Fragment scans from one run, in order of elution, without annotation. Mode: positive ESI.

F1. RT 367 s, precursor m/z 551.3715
{180.103, 1000} {136.113, 226} {259.181, 150} {181.107, 104} {426.277, 43} {260.187, 37} {126.093, 33} {301.190, 27}
{305.188, 25}

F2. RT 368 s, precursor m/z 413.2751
{337.251, 1000} {355.265, 581} {338.254, 455} {247.170, 425} {215.181, 388} {356.269, 378} {213.161, 332} {133.103, 314}
{261.189, 308} {135.122, 290} {177.092, 285} {175.149, 275} {161.138, 253} {119.089, 224} {145.097, 220} {201.160, 220}
{147.117, 217} {121.103, 209} {151.114, 209} {393.356, 208} {211.133, 203} {199.155, 200} {245.196, 198} {159.125, 184}
{173.131, 184} {241.187, 180} {285.230, 177} {193.128, 171} {273.227, 169} {313.204, 167} {146.066, 161} {185.107, 159}
{191.103, 156} {227.183, 151} {227.043, 145} {181.082, 143}

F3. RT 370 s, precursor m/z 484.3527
{339.268, 1000} {448.323, 959} {192.103, 665} {215.180, 530} {321.255, 397} {147.116, 381} {201.165, 316} {187.147, 301}
{110.061, 287} {161.134, 279} {177.130, 275} {159.117, 250} {449.324, 245} {338.211, 236} {423.188, 214} {229.156, 212}
{297.260, 205} {135.118, 188} {164.072, 185} {229.194, 184} {189.166, 181} {173.133, 176} {185.133, 175} {133.103, 169}
{175.150, 163} {213.163, 161} {311.270, 160} {149.132, 156} {227.180, 155} {206.120, 154} {107.087, 154} {145.103, 150}
{203.144, 150} {211.147, 147} {225.164, 146} {239.180, 144}

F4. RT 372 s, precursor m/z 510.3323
{137.108, 1000} {339.270, 396} {201.166, 345} {236.095, 337} {475.371, 323} {321.260, 252} {161.135, 189} {215.183, 180}
{492.310, 177} {229.158, 175} {107.087, 167} {135.117, 155} {476.367, 125} {211.154, 123} {457.351, 121} {159.118, 110}
{297.261, 110} {199.149, 108} {175.154, 100} {290.138, 99} {217.159, 98} {213.163, 98} {191.143, 95} {243.209, 91}
{138.113, 87} {119.088, 86} {493.372, 85} {185.131, 84} {149.135, 82} {177.129, 82} {189.134, 82} {144.081, 80}
{147.117, 80} {121.101, 80} {493.316, 79} {340.275, 78}

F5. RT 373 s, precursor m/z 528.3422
{236.094, 1000} {492.308, 924} {201.165, 708} {339.268, 598} {175.150, 523} {161.134, 383} {215.180, 382} {321.260, 345}
{177.128, 343} {159.118, 306} {149.133, 300} {147.119, 284} {493.316, 269} {135.119, 252} {154.053, 247} {163.149, 244}
{165.094, 239} {145.103, 227} {250.106, 218} {107.087, 215} {119.087, 209} {133.100, 208} {213.163, 207} {290.139, 207}
{173.135, 195} {163.114, 193} {218.085, 185} {211.145, 182} {136.039, 181} {262.111, 180} {217.160, 179} {229.161, 172}
{199.152, 166} {175.113, 165} {176.154, 165} {121.100, 154}

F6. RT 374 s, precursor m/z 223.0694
{207.034, 1000} {209.013, 987} {191.005, 838} {191.996, 386} {210.016, 344} {198.993, 299} {169.038, 292} {171.014, 272}
{150.042, 209} {119.016, 199} {149.020, 197} {72.027, 192}

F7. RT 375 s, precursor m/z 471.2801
{299.259, 1000} {196.063, 232} {300.263, 192} {155.012, 116} {178.053, 114} {173.021, 65} {201.166, 60} {301.269, 47}
{160.044, 44} {109.106, 39} {121.103, 39} {199.145, 37} {187.143, 35} {123.117, 35} {145.108, 33} {98.986, 32}
{469.296, 32} {227.181, 31} {175.151, 30} {435.261, 30} {111.119, 30} {379.215, 29} {469.257, 28} {454.268, 28}
{207.216, 27} {101.029, 26} {247.058, 26} {219.172, 25} {177.169, 25} {469.206, 25} {144.085, 23} {243.232, 23}
{287.206, 22} {100.993, 21} {147.119, 21} {179.057, 21}

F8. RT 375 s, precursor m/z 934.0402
{187.109, 1000} {500.219, 315} {613.306, 149} {387.135, 131} {129.104, 123} {290.081, 107} {188.114, 105} {684.328, 100}
{209.090, 88} {472.218, 80} {499.288, 75} {359.142, 66} {242.187, 65} {501.224, 65} {298.136, 65} {683.404, 64}
{300.159, 64} {435.272, 64} {181.098, 59} {171.111, 57} {473.321, 53} {428.260, 49} {585.320, 45} {612.385, 45}
{570.330, 44} {143.119, 44} {359.239, 43} {455.234, 43} {176.039, 40} {370.206, 40} {389.141, 40} {500.289, 39}
{896.522, 39} {452.243, 39} {474.324, 38} {473.227, 37}

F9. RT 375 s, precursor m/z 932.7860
{187.109, 1000} {188.111, 134} {387.131, 132} {500.219, 131} {129.101, 123} {290.081, 120} {209.094, 118} {684.348, 90}
{613.306, 75} {181.101, 66} {298.142, 65} {501.225, 61} {499.284, 58} {86.095, 52} {215.146, 47} {171.116, 45}
{473.318, 43} {313.185, 42} {472.223, 39} {300.155, 38} {388.136, 36} {143.119, 36} {756.392, 36} {299.142, 34}
{203.146, 34} {228.140, 33} {720.353, 33} {417.223, 32} {612.383, 32} {481.282, 32} {260.162, 30} {714.387, 30}
{513.299, 29} {473.235, 29} {585.298, 28} {136.076, 28}

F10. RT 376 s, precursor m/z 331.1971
{215.108, 1000} {285.186, 469} {267.176, 390} {225.128, 388} {191.108, 326} {243.140, 297} {197.098, 217} {173.061, 196}
{229.124, 182} {216.113, 176} {286.191, 131} {203.109, 127} {217.124, 124} {205.125, 110} {183.082, 89} {211.115, 82}
{149.062, 81} {187.077, 79} {226.134, 65} {271.169, 64} {165.092, 64} {201.090, 64} {268.179, 61} {175.077, 58}
{242.130, 55} {261.114, 53} {185.099, 52} {189.091, 51} {169.105, 49} {197.134, 46} {257.190, 45} {200.084, 44}
{199.113, 43} {244.144, 43} {245.155, 43} {201.054, 39}

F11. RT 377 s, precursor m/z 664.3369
{334.142, 1000} {285.186, 776} {331.192, 597} {333.201, 287} {335.146, 222} {286.191, 222} {337.238, 188} {332.197, 145}
{267.178, 135} {335.221, 124} {353.173, 109} {243.140, 108} {303.202, 101} {268.179, 96} {622.033, 69} {337.108, 61}
{337.073, 60} {336.139, 58} {334.207, 55} {215.107, 53} {289.143, 51} {307.168, 46} {354.176, 44} {205.126, 43}
{336.224, 43} {338.250, 42} {191.107, 39} {315.191, 37} {304.201, 34} {244.147, 33} {337.171, 32} {261.151, 31}
{216.118, 31} {192.101, 29} {334.089, 28} {287.193, 28}

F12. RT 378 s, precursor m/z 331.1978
{215.108, 1000} {285.187, 458} {267.176, 358} {225.129, 297} {191.108, 285} {197.098, 264} {243.140, 249} {173.062, 217}
{229.124, 186} {216.111, 153} {217.123, 103} {203.109, 102} {205.124, 99} {286.191, 96} {149.062, 84} {187.078, 78}
{183.082, 75} {169.104, 69} {242.132, 69} {211.114, 66} {245.155, 65} {200.085, 65} {268.180, 63} {226.133, 60}
{165.093, 58} {201.090, 58} {197.134, 52} {313.180, 48} {185.098, 47} {243.104, 44} {169.066, 44} {199.114, 42}
{244.144, 39} {198.103, 38} {271.170, 37} {175.078, 36}

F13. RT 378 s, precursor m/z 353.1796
{307.167, 1000} {353.176, 898} {308.172, 117} {261.220, 85} {149.138, 83} {121.099, 71} {311.958, 66} {269.947, 64}
{187.156, 63} {91.055, 63} {107.086, 57} {111.082, 56} {179.145, 53} {309.179, 53} {127.107, 48} {79.058, 47}
{215.102, 46} {229.115, 45} {131.080, 45} {241.150, 45}

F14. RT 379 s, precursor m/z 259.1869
{215.119, 1000} {230.144, 548} {134.098, 464} {229.135, 373} {243.153, 373} {190.964, 279} {216.122, 248} {188.109, 212}
{200.100, 193} {187.124, 185} {172.955, 162} {135.103, 149} {122.097, 148} {186.126, 135} {242.152, 128} {227.125, 125}
{228.131, 118} {213.105, 117} {160.110, 113} {214.112, 111} {119.070, 110} {199.092, 108} {184.110, 105} {199.137, 105}
{231.150, 104} {214.163, 100} {108.085, 98} {202.118, 95} {201.140, 92} {215.157, 89} {201.106, 86} {174.088, 75}
{121.100, 75} {107.078, 74} {186.081, 74} {226.128, 72}

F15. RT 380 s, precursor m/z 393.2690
{353.172, 1000} {307.170, 547} {354.182, 279} {207.099, 236} {91.052, 213} {309.193, 184} {176.997, 172} {119.091, 156}
{174.983, 156} {377.100, 156}

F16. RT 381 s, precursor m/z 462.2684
{299.259, 1000} {419.220, 934} {420.223, 220} {195.003, 194} {401.213, 169} {120.967, 149} {459.338, 109} {300.272, 78}
{419.138, 68} {149.096, 65} {435.178, 63} {176.990, 62} {135.120, 60} {321.288, 58} {177.162, 57} {308.952, 55}
{187.150, 54} {339.264, 52} {199.108, 52} {435.132, 52} {189.128, 49} {402.203, 49} {215.143, 49} {152.080, 48}
{175.119, 47} {151.077, 46} {228.987, 46} {165.089, 45} {300.198, 45} {439.167, 45} {446.346, 45} {299.199, 43}
{146.000, 39} {219.117, 39} {364.976, 39} {142.031, 36}

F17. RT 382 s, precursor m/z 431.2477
{329.208, 1000} {151.073, 324} {371.225, 299} {195.144, 297} {205.122, 233} {353.209, 215} {79.057, 198} {177.095, 192}
{429.304, 184} {273.223, 179} {330.219, 177} {329.174, 171} {133.103, 164} {149.136, 161} {228.978, 156} {147.123, 151}
{123.115, 146} {372.217, 144} {373.241, 144} {354.217, 142} {191.181, 140} {105.070, 130} {121.101, 130} {265.101, 123}
{151.111, 122} {177.128, 121} {192.058, 115} {142.093, 114} {171.086, 114} {189.100, 112} {198.105, 112} {255.209, 111}
{264.257, 109} {191.149, 108} {259.136, 108}

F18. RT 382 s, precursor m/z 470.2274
{257.155, 1000} {163.040, 339} {189.093, 303} {196.062, 199} {201.092, 190} {175.077, 180} {258.159, 156} {187.079, 151}
{135.044, 133} {239.141, 110} {205.051, 109} {229.159, 98} {153.043, 94} {217.086, 84} {229.085, 79} {178.054, 76}
{190.095, 72} {202.099, 66} {203.074, 66} {201.056, 65} {161.060, 65} {177.090, 65} {247.095, 62} {229.124, 61}
{147.125, 60} {299.261, 59} {163.150, 57} {179.074, 56} {215.072, 56} {109.103, 55} {177.055, 54} {145.103, 52}
{173.098, 49} {171.079, 47} {177.164, 46} {285.153, 45}

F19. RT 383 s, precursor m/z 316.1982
{135.046, 1000} {112.077, 114} {187.076, 102} {136.047, 59} {213.091, 58} {168.141, 47} {189.094, 46} {159.084, 43}
{194.157, 37} {185.065, 29} {165.070, 28} {131.089, 26} {155.084, 26} {157.063, 25} {173.097, 22} {149.065, 21}

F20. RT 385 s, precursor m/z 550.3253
{532.303, 1000} {533.308, 293} {492.311, 146} {548.268, 114} {514.300, 95} {236.095, 60} {493.304, 54} {504.272, 49}
{339.269, 48} {149.136, 46} {397.274, 43} {534.331, 41} {505.279, 40} {161.134, 37} {530.264, 37} {215.178, 36}
{184.070, 36} {522.295, 36} {176.033, 34} {211.146, 31} {531.253, 30} {135.118, 29} {163.115, 29} {229.166, 28}
{523.302, 28} {494.007, 26} {109.097, 25} {215.155, 25} {515.298, 24} {396.218, 23} {506.325, 23} {520.277, 23}
{534.303, 23} {532.213, 23} {494.311, 22} {243.223, 22}

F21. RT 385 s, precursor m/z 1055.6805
{492.312, 1000} {510.323, 318} {493.315, 305} {528.333, 241} {511.326, 111} {339.269, 90} {529.335, 77} {494.318, 60}
{321.257, 24} {340.272, 20}

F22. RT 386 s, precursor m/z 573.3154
{313.275, 1000} {314.279, 206} {155.012, 125} {98.985, 52} {239.239, 36} {261.039, 34} {173.022, 32} {315.278, 31}
{335.073, 21}

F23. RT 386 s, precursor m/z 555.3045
{155.011, 1000} {313.273, 410} {98.985, 247} {314.281, 133} {546.231, 87} {239.237, 86} {109.102, 85} {552.318, 83}
{317.065, 72} {221.230, 40} {547.227, 36} {185.139, 36} {243.029, 34} {255.215, 32} {492.307, 32} {236.088, 28}
{123.118, 28} {154.058, 28} {321.260, 27} {545.219, 26} {538.300, 24} {213.171, 24} {383.275, 23} {339.263, 23}
{548.249, 22} {534.300, 22} {188.076, 22} {165.088, 22} {263.130, 22} {553.321, 21} {156.011, 20}

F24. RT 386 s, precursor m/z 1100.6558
{492.311, 1000} {313.276, 743} {493.314, 363} {510.323, 229} {555.292, 167} {314.278, 158} {572.293, 126} {528.333, 111}
{339.270, 100} {155.012, 73} {537.281, 73} {393.238, 66} {511.326, 64} {573.296, 60} {335.074, 55} {494.315, 47}
{556.292, 41} {401.288, 39} {321.256, 39} {315.278, 38} {239.239, 33} {317.060, 32} {529.328, 30} {340.274, 26}
{492.214, 20}

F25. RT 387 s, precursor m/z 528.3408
{492.311, 1000} {339.269, 610} {236.094, 542} {493.315, 325} {321.259, 322} {215.181, 310} {229.161, 221} {201.165, 215}
{161.135, 199} {211.150, 182} {218.083, 171} {147.118, 169} {135.118, 169} {149.134, 163} {154.051, 157} {340.272, 152}
{136.041, 137} {337.255, 132} {203.145, 132} {229.197, 128} {213.165, 127} {159.119, 126} {175.150, 122} {295.243, 122}
{225.165, 118} {173.134, 115} {187.150, 114} {297.257, 113} {177.129, 111} {109.102, 109} {133.102, 109} {189.166, 106}
{121.103, 106} {243.175, 102} {107.086, 98} {243.213, 98}

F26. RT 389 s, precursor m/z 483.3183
{483.313, 1000} {333.239, 632} {334.249, 223} {184.075, 149} {151.077, 134} {191.113, 123} {149.100, 110} {324.286, 87}
{205.124, 84} {123.122, 81} {104.110, 79} {166.102, 71} {187.148, 70} {204.112, 70} {215.182, 54} {222.092, 53}
{107.087, 50} {161.135, 50} {481.332, 49} {183.061, 48} {405.166, 48} {137.140, 44} {146.095, 44} {207.987, 44}
{170.988, 44} {314.205, 43}

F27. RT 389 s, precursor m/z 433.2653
{431.239, 1000} {373.234, 747} {109.068, 710} {151.080, 616} {329.214, 549} {161.137, 465} {405.176, 401} {374.231, 397}
{135.120, 374} {159.117, 360} {289.215, 350} {375.261, 330} {331.223, 316} {119.088, 313} {152.076, 313} {416.332, 310}
{140.970, 286} {355.223, 276} {235.088, 273} {174.900, 266} {347.031, 263} {96.092, 259} {193.117, 259}

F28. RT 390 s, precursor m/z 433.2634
{431.241, 1000} {331.224, 493} {264.271, 402} {329.207, 334} {161.134, 215} {159.118, 187} {282.285, 185} {109.103, 178}
{373.242, 138} {155.013, 134} {149.135, 126} {121.105, 123} {355.219, 120} {173.133, 117} {253.196, 116} {135.121, 114}
{165.092, 107} {133.100, 105} {105.071, 97} {142.076, 91} {98.991, 88} {274.166, 87} {169.100, 86} {312.200, 86}
{418.266, 85} {77.078, 83} {92.065, 83} {417.221, 81}

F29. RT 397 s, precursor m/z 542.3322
{483.249, 1000} {104.108, 335} {484.253, 235} {146.983, 208} {337.275, 133} {485.257, 49} {338.279, 29} {502.330, 26}
{337.206, 26} {473.198, 21} {176.994, 21}

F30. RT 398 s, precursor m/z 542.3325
{483.249, 1000} {104.108, 333} {484.253, 261} {146.983, 246} {337.274, 172} {184.075, 47} {86.097, 46} {439.222, 35}
{338.279, 33} {485.253, 32} {502.331, 31} {473.196, 28} {176.993, 24} {337.211, 24}

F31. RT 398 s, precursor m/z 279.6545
{184.075, 1000} {216.980, 364} {190.965, 300} {104.108, 243} {172.954, 225} {125.003, 195} {228.980, 158} {162.950, 148}
{180.958, 144} {198.969, 137} {185.077, 133} {131.002, 120} {112.993, 117} {136.933, 116} {154.942, 112} {149.013, 108}
{86.100, 98} {118.922, 77} {163.022, 73} {210.972, 62} {244.028, 51} {98.986, 48} {166.067, 39} {109.103, 38}
{241.106, 38} {126.005, 37} {161.012, 36} {192.956, 34} {189.045, 32} {93.068, 30} {230.980, 29} {239.989, 29}
{205.949, 29} {104.087, 29} {232.977, 28} {239.073, 28}

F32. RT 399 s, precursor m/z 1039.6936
{520.340, 1000} {184.075, 282} {521.343, 267} {104.109, 162} {522.346, 57} {542.320, 48} {502.325, 48} {185.079, 21}

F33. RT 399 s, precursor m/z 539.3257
{483.250, 1000} {104.108, 471} {146.984, 189} {337.275, 136} {184.074, 135} {473.194, 106} {502.327, 97} {337.205, 72}
{86.096, 70} {484.244, 58} {439.221, 48} {502.279, 40} {455.186, 39} {105.113, 37} {503.331, 34} {359.262, 30}
{338.218, 29} {240.101, 27} {216.984, 24} {228.989, 21} {443.193, 20}

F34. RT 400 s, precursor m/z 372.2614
{123.046, 1000} {131.051, 385} {149.061, 255} {137.026, 207} {163.075, 149} {175.074, 118} {85.030, 113} {145.067, 107}
{250.214, 103} {107.050, 98} {124.047, 88} {177.128, 78} {161.066, 73} {147.047, 65} {173.061, 61} {103.055, 58}
{133.066, 57} {215.114, 57} {147.081, 56} {105.074, 55} {171.081, 55} {157.066, 52} {189.090, 51} {98.061, 51}
{313.239, 50} {169.068, 50} {107.088, 49} {117.072, 42} {195.086, 40} {109.100, 40} {95.086, 37} {169.105, 35}
{149.128, 34} {370.280, 34} {131.085, 32} {201.091, 32}

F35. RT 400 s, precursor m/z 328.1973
{131.050, 1000} {103.057, 330} {161.061, 193} {132.055, 161} {152.108, 135} {162.063, 46} {97.065, 42} {157.075, 40}
{167.130, 40} {135.050, 36} {144.093, 36} {124.077, 33} {91.056, 31} {103.022, 31} {187.080, 30}

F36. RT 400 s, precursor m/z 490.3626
{104.108, 1000} {490.356, 781} {472.307, 529} {144.105, 432} {196.062, 385} {178.049, 309} {328.265, 303} {165.092, 254}
{145.104, 253} {85.031, 244} {173.136, 181} {487.333, 176} {134.062, 172} {488.353, 154} {132.102, 141} {85.011, 136}
{121.104, 132} {147.116, 119} {372.255, 119} {105.075, 114} {337.272, 114} {185.131, 108} {473.311, 108} {140.067, 106}
{201.163, 100} {104.086, 99} {204.129, 97} {179.058, 91} {186.142, 91} {148.043, 90} {91.054, 90} {199.120, 87}
{145.053, 85} {166.094, 81} {135.078, 80} {178.029, 77}

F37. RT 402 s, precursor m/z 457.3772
{155.011, 1000} {98.986, 552} {201.164, 399} {202.170, 249} {133.102, 244} {203.181, 243} {135.116, 194} {314.273, 185}
{173.131, 178} {229.195, 178} {191.178, 138} {107.089, 127} {189.165, 123} {161.135, 120} {187.148, 119} {203.142, 118}
{119.090, 115} {109.102, 108} {175.149, 108} {221.194, 106} {165.097, 95} {147.119, 93} {173.096, 91} {159.122, 86}
{205.164, 86} {421.350, 86} {95.086, 84} {189.131, 84} {165.134, 83} {177.130, 81} {199.143, 81} {247.164, 81}
{439.362, 81} {440.360, 76} {157.100, 72} {111.116, 71}

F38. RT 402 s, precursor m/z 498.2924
{313.275, 1000} {314.277, 218} {326.268, 181} {144.083, 152} {155.015, 146} {239.240, 110} {173.025, 100} {98.985, 79}
{379.310, 65} {325.279, 63} {315.279, 42} {109.102, 41} {337.275, 41} {165.090, 39} {106.051, 39} {280.262, 38}
{184.077, 36} {407.194, 36} {95.088, 33} {257.247, 29} {123.120, 27} {327.270, 26} {380.310, 26} {111.117, 25}
{221.223, 24} {205.130, 24} {409.346, 24} {137.125, 22} {313.206, 21} {348.287, 21}

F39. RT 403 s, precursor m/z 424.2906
{252.272, 1000} {407.344, 800} {408.352, 254} {174.119, 187} {253.278, 154} {187.127, 139} {270.275, 131} {165.090, 115}
{147.121, 74} {155.013, 71} {175.076, 66} {350.245, 60} {98.987, 58} {173.114, 55} {175.128, 50} {179.065, 49}
{221.115, 49} {183.125, 47} {243.186, 44} {135.119, 43} {269.192, 42} {188.145, 41} {166.091, 40} {119.087, 40}
{95.086, 39} {325.264, 39} {237.162, 38} {131.088, 38} {137.138, 37} {357.183, 37} {409.350, 36} {422.345, 35}

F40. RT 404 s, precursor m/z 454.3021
{313.275, 1000} {314.278, 222} {155.011, 154} {257.249, 120} {98.986, 73} {282.278, 66} {201.167, 51} {239.241, 51}
{109.102, 38} {123.118, 35} {191.182, 24} {103.077, 23} {189.164, 21} {258.256, 21}

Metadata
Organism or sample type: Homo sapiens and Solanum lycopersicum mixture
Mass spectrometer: maXis
Serum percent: 0
Extract: 70/30 methanol/water, SPE Oasis HLB
Material: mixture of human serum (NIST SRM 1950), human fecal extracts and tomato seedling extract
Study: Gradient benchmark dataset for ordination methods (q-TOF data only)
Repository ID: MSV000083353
